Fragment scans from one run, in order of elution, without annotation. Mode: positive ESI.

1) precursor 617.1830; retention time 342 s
m/z (Th) & Abund \\
289.9387 & 982 \\
331.9508 & 724 \\
393.9682 & 2063 \\
413.9762 & 1334 \\
415.9737 & 1467 \\
455.9842 & 1284 \\
457.9892 & 875 \\
475.9933 & 1876 \\
477.9879 & 3292 \\
540.0064 & 10000 \\
555.1794 & 912 \\
557.1619 & 5986 \\
558.0150 & 3146 \\
558.1729 & 3506 \\
559.1721 & 1309 \\
572.1561 & 1674 \\
614.1644 & 856 \\
617.1802 & 3908 \\

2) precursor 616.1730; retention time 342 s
m/z (Th) & Abund \\
90.9749 & 371 \\
200.9523 & 371 \\
415.9731 & 427 \\
475.9904 & 446 \\
477.9864 & 734 \\
528.1583 & 306 \\
537.2496 & 260 \\
540.0110 & 534 \\
555.1552 & 826 \\
556.6370 & 246 \\
557.1641 & 5176 \\
558.0213 & 608 \\
558.1688 & 1820 \\
572.1503 & 515 \\
573.1476 & 362 \\
577.8979 & 399 \\
614.1652 & 1151 \\
616.1741 & 10000 \\

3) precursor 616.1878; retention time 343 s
m/z (Th) & Abund \\
128.9544 & 604 \\
227.1718 & 540 \\
289.9461 & 547 \\
413.9838 & 505 \\
415.9863 & 696 \\
457.9886 & 639 \\
475.9868 & 945 \\
477.9791 & 895 \\
498.1471 & 512 \\
499.1447 & 554 \\
540.0116 & 1393 \\
555.1654 & 909 \\
557.1629 & 10000 \\
558.0057 & 789 \\
558.1039 & 583 \\
558.1709 & 4972 \\
559.1599 & 689 \\
614.1761 & 1627 \\

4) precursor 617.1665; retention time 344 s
m/z (Th) & Abund \\
289.9352 & 991 \\
329.9560 & 807 \\
331.9535 & 1353 \\
351.9516 & 1177 \\
352.9452 & 932 \\
393.9671 & 1546 \\
413.9750 & 1344 \\
415.9747 & 1697 \\
455.9856 & 1689 \\
457.9861 & 899 \\
476.0055 & 1546 \\
477.9890 & 2647 \\
540.0076 & 10000 \\
557.1636 & 9201 \\
558.0150 & 4201 \\
558.1661 & 2318 \\
572.1622 & 983 \\
614.1800 & 807 \\

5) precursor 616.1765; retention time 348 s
m/z (Th) & Abund \\
80.9501 & 486 \\
340.9367 & 331 \\
351.9673 & 386 \\
457.9908 & 409 \\
475.9941 & 672 \\
499.1778 & 350 \\
527.1546 & 359 \\
540.0252 & 381 \\
555.1708 & 295 \\
556.1763 & 295 \\
557.0714 & 331 \\
557.1652 & 6714 \\
558.1644 & 2429 \\
559.1754 & 568 \\
572.1549 & 395 \\
598.1517 & 522 \\
614.1787 & 726 \\
616.1760 & 10000 \\

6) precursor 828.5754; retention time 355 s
m/z (Th) & Abund \\
264.2677 & 1766 \\
282.2809 & 1434 \\
418.2737 & 828 \\
436.2832 & 10000 \\
437.1927 & 1366 \\
437.2815 & 2590 \\
438.2864 & 550 \\

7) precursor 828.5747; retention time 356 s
m/z (Th) & Abund \\
264.2693 & 2307 \\
282.2786 & 1892 \\
362.2439 & 438 \\
415.2845 & 474 \\
418.2699 & 1642 \\
419.2771 & 406 \\
436.2827 & 10000 \\
437.1936 & 1190 \\
437.2763 & 3191 \\
438.2716 & 616 \\

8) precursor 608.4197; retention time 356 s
m/z (Th) & Abund \\
167.1035 & 435 \\
275.2004 & 435 \\
339.2680 & 567 \\
357.2791 & 10000 \\
358.2819 & 3262 \\
403.2664 & 463 \\
431.2483 & 1279 \\
449.2605 & 2133 \\
467.2670 & 794 \\
468.2650 & 445 \\

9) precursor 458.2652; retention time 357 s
m/z (Th) & Abund \\
176.9928 & 1501 \\
415.2224 & 2866 \\
415.2827 & 10000 \\
416.2248 & 676 \\
416.2841 & 3059 \\
417.2790 & 440 \\
418.3027 & 410 \\
433.2871 & 794 \\
434.2943 & 434 \\
437.2624 & 682 \\
449.2556 & 558 \\

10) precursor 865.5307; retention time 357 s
m/z (Th) & Abund \\
80.9482 & 884 \\
437.2636 & 3494 \\
438.2689 & 848 \\
473.2383 & 10000 \\
474.2405 & 2634 \\
475.2404 & 3884 \\
476.2437 & 534 \\
480.2418 & 486 \\

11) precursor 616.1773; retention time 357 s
m/z (Th) & Abund \\
175.1553 & 333 \\
244.9286 & 248 \\
357.2850 & 403 \\
393.9691 & 290 \\
416.2916 & 262 \\
437.2627 & 473 \\
459.8273 & 300 \\
475.2409 & 262 \\
540.0065 & 998 \\
555.1711 & 511 \\
557.1639 & 5361 \\
558.0195 & 454 \\
558.1675 & 1611 \\
559.1530 & 370 \\
573.1488 & 300 \\
579.1847 & 281 \\
614.1844 & 984 \\
616.1765 & 10000 \\

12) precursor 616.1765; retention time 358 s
m/z (Th) & Abund \\
331.9594 & 467 \\
357.2779 & 461 \\
358.2798 & 269 \\
415.2828 & 401 \\
416.2919 & 302 \\
437.2652 & 450 \\
478.0030 & 357 \\
498.1533 & 302 \\
531.1610 & 340 \\
540.0087 & 478 \\
557.1644 & 4727 \\
557.2916 & 280 \\
558.1672 & 2135 \\
559.1774 & 489 \\
571.1860 & 351 \\
572.1589 & 302 \\
614.1795 & 604 \\
616.1781 & 10000 \\

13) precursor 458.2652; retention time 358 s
m/z (Th) & Abund \\
397.2646 & 417 \\
415.2225 & 1096 \\
415.2834 & 10000 \\
416.2822 & 1567 \\
433.2925 & 1310 \\
434.2957 & 417 \\
449.2422 & 422 \\

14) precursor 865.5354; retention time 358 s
m/z (Th) & Abund \\
80.9470 & 903 \\
230.1150 & 401 \\
333.2055 & 410 \\
437.2617 & 3403 \\
438.2725 & 828 \\
473.2379 & 10000 \\
474.2394 & 2090 \\
475.2330 & 4207 \\
476.2386 & 1405 \\

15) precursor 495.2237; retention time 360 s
m/z (Th) & Abund \\
95.0850 & 949 \\
126.0494 & 1148 \\
136.9281 & 773 \\
201.1605 & 839 \\
266.9255 & 706 \\
280.9978 & 927 \\
302.1309 & 640 \\
317.1436 & 1192 \\
333.0767 & 596 \\
340.8180 & 795 \\
343.1103 & 994 \\
354.1918 & 1104 \\
391.0364 & 751 \\
393.1325 & 883 \\
419.1560 & 905 \\
437.2651 & 10000 \\
438.2617 & 773 \\
473.0981 & 817 \\

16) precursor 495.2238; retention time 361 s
m/z (Th) & Abund \\
86.0943 & 757 \\
90.9777 & 981 \\
106.9437 & 757 \\
128.9585 & 981 \\
130.9633 & 920 \\
163.0366 & 695 \\
177.1278 & 839 \\
186.9428 & 675 \\
220.9311 & 777 \\
230.0228 & 859 \\
232.8853 & 736 \\
239.0987 & 1166 \\
341.1511 & 839 \\
353.0820 & 941 \\
366.1426 & 695 \\
409.2289 & 920 \\
437.2620 & 10000 \\
438.2652 & 2065 \\

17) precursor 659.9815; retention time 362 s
m/z (Th) & Abund \\
90.9820 & 717 \\
135.0007 & 671 \\
262.9259 & 791 \\
270.9231 & 791 \\
299.9222 & 671 \\
330.9166 & 925 \\
362.9252 & 776 \\
438.2709 & 941 \\
444.0808 & 612 \\
461.0492 & 657 \\
505.2494 & 687 \\
544.1526 & 717 \\
557.1712 & 3074 \\
586.1255 & 671 \\
616.1774 & 10000 \\
617.1752 & 4910 \\
618.7378 & 1015 \\
635.1812 & 687 \\

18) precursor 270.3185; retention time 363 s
m/z (Th) & Abund \\
102.1286 & 1061 \\
134.9632 & 1104 \\
136.9538 & 786 \\
137.1315 & 1040 \\
146.1105 & 637 \\
186.2199 & 3970 \\
200.0898 & 616 \\
202.0121 & 467 \\
253.1545 & 934 \\
254.1146 & 573 \\
270.3171 & 10000 \\

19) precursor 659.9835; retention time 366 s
m/z (Th) & Abund \\
107.9604 & 469 \\
174.9588 & 572 \\
196.9360 & 435 \\
329.2626 & 515 \\
362.9379 & 698 \\
398.9014 & 469 \\
417.1076 & 446 \\
420.8550 & 435 \\
557.1545 & 1305 \\
557.1969 & 572 \\
558.1676 & 1442 \\
562.7806 & 458 \\
591.0225 & 549 \\
592.1602 & 446 \\
616.1768 & 10000 \\
617.1795 & 6030 \\
618.1678 & 847 \\
619.1635 & 778 \\

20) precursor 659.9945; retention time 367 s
m/z (Th) & Abund \\
128.9540 & 1059 \\
145.0954 & 536 \\
162.9955 & 523 \\
212.9404 & 536 \\
271.1191 & 640 \\
280.9695 & 536 \\
303.0136 & 627 \\
321.1508 & 614 \\
321.8606 & 588 \\
338.9565 & 627 \\
537.2475 & 484 \\
557.1660 & 3254 \\
558.1685 & 1582 \\
602.1373 & 510 \\
614.1753 & 706 \\
616.1776 & 10000 \\
617.1761 & 4260 \\
618.1716 & 811 \\

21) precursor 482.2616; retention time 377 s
m/z (Th) & Abund \\
90.9772 & 539 \\
124.9408 & 2372 \\
135.0012 & 671 \\
152.0688 & 647 \\
155.9452 & 743 \\
167.9805 & 3293 \\
168.0056 & 467 \\
175.0124 & 682 \\
185.9892 & 1449 \\
226.0216 & 1018 \\
322.3138 & 467 \\
421.2086 & 10000 \\
422.1666 & 503 \\
422.2129 & 2383 \\
423.2293 & 946 \\
437.2548 & 718 \\
440.2136 & 1246 \\
482.2637 & 3342 \\

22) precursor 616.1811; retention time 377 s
m/z (Th) & Abund \\
421.2019 & 297 \\
455.9948 & 156 \\
482.2642 & 307 \\
483.2588 & 160 \\
498.1510 & 284 \\
540.0014 & 297 \\
544.1636 & 186 \\
555.1746 & 158 \\
557.1666 & 3616 \\
558.1687 & 1436 \\
559.1617 & 437 \\
601.1569 & 181 \\
614.1809 & 934 \\
616.1768 & 10000 \\

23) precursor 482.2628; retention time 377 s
m/z (Th) & Abund \\
124.9371 & 1644 \\
142.9445 & 485 \\
167.9799 & 4475 \\
185.9927 & 471 \\
234.9261 & 456 \\
421.2092 & 10000 \\
422.2159 & 2607 \\
423.2040 & 435 \\
437.2822 & 456 \\
439.2161 & 1050 \\
440.2247 & 543 \\
482.2656 & 1818 \\

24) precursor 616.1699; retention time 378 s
m/z (Th) & Abund \\
167.9780 & 286 \\
421.2107 & 350 \\
422.2162 & 193 \\
482.2647 & 272 \\
483.2704 & 200 \\
498.1458 & 282 \\
499.1627 & 245 \\
555.1725 & 488 \\
557.1619 & 4551 \\
558.1683 & 1887 \\
559.1710 & 391 \\
614.1818 & 671 \\
616.1765 & 10000 \\

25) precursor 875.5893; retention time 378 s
m/z (Th) & Abund \\
95.0854 & 627 \\
155.0181 & 717 \\
187.0977 & 717 \\
266.2832 & 4194 \\
267.2859 & 1448 \\
284.2953 & 2075 \\
407.0540 & 597 \\
420.2925 & 2015 \\
421.2932 & 895 \\
438.2998 & 10000 \\
439.3062 & 2986 \\
440.3023 & 985 \\
482.2659 & 2268 \\
683.0006 & 627 \\
689.5878 & 687 \\
689.6489 & 1537 \\
714.7572 & 776 \\
795.0135 & 746 \\

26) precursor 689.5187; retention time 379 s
m/z (Th) & Abund \\
124.9386 & 585 \\
128.9550 & 533 \\
153.0327 & 559 \\
167.9886 & 637 \\
189.9638 & 507 \\
190.9239 & 520 \\
200.9513 & 703 \\
226.9503 & 637 \\
291.9115 & 481 \\
330.8435 & 910 \\
421.1664 & 533 \\
421.2010 & 1066 \\
425.1535 & 598 \\
482.2635 & 2080 \\
483.2672 & 2119 \\
616.1910 & 533 \\
643.2045 & 507 \\
689.5212 & 10000 \\

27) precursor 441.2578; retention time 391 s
m/z (Th) & Abund \\
83.0848 & 1181 \\
97.0625 & 945 \\
97.0980 & 787 \\
98.9853 & 2913 \\
155.0117 & 10000 \\
163.1526 & 1260 \\
181.0485 & 945 \\
184.8898 & 2047 \\
192.9191 & 971 \\
237.0285 & 735 \\
253.1089 & 656 \\
266.2811 & 3203 \\
268.9792 & 735 \\
284.2861 & 840 \\
315.1964 & 1470 \\
378.1622 & 945 \\
438.7879 & 1207 \\
441.2617 & 945 \\

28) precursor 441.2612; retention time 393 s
m/z (Th) & Abund \\
84.0401 & 529 \\
98.9835 & 1763 \\
155.0107 & 10000 \\
167.9933 & 793 \\
173.0185 & 793 \\
184.8922 & 573 \\
197.0699 & 749 \\
221.1153 & 881 \\
229.0506 & 551 \\
233.1530 & 529 \\
247.1259 & 727 \\
267.2919 & 1101 \\
377.2500 & 903 \\
381.1559 & 705 \\
415.0660 & 881 \\
438.2108 & 793 \\
438.2603 & 727 \\
441.2604 & 1190 \\

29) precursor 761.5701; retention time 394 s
m/z (Th) & Abund \\
77.9687 & 989 \\
114.0927 & 875 \\
129.1397 & 817 \\
198.9758 & 856 \\
216.9295 & 2015 \\
226.9470 & 1863 \\
227.9668 & 912 \\
252.8805 & 931 \\
264.2892 & 817 \\
311.8313 & 1008 \\
360.8727 & 1312 \\
360.9483 & 817 \\
424.2527 & 912 \\
486.9794 & 798 \\
661.5877 & 1198 \\
691.5127 & 1541 \\
695.6320 & 989 \\
761.5806 & 10000 \\

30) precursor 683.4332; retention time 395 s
m/z (Th) & Abund \\
80.9478 & 861 \\
215.0961 & 497 \\
264.9335 & 475 \\
276.9383 & 464 \\
393.1967 & 475 \\
479.2411 & 464 \\
489.1935 & 729 \\
499.1457 & 530 \\
521.1414 & 740 \\
522.1415 & 1159 \\
594.1647 & 1390 \\
616.1774 & 596 \\
638.1741 & 607 \\
639.1633 & 607 \\
656.1722 & 806 \\
657.1866 & 453 \\
678.5841 & 453 \\
683.4382 & 10000 \\

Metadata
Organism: Fusobacterium ulcerans
MS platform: maXis
Study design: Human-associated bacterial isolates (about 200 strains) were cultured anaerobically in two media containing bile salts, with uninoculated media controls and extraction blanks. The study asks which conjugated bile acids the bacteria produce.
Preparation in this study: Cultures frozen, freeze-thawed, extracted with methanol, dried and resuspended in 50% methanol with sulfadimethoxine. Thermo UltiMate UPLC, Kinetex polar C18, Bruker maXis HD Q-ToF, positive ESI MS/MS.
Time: 72 h anaerobic incubation
Medium: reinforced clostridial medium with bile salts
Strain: Fusobacterium ulcerans, 12_1B
Extract: methanol
Material: bacterial culture
Method: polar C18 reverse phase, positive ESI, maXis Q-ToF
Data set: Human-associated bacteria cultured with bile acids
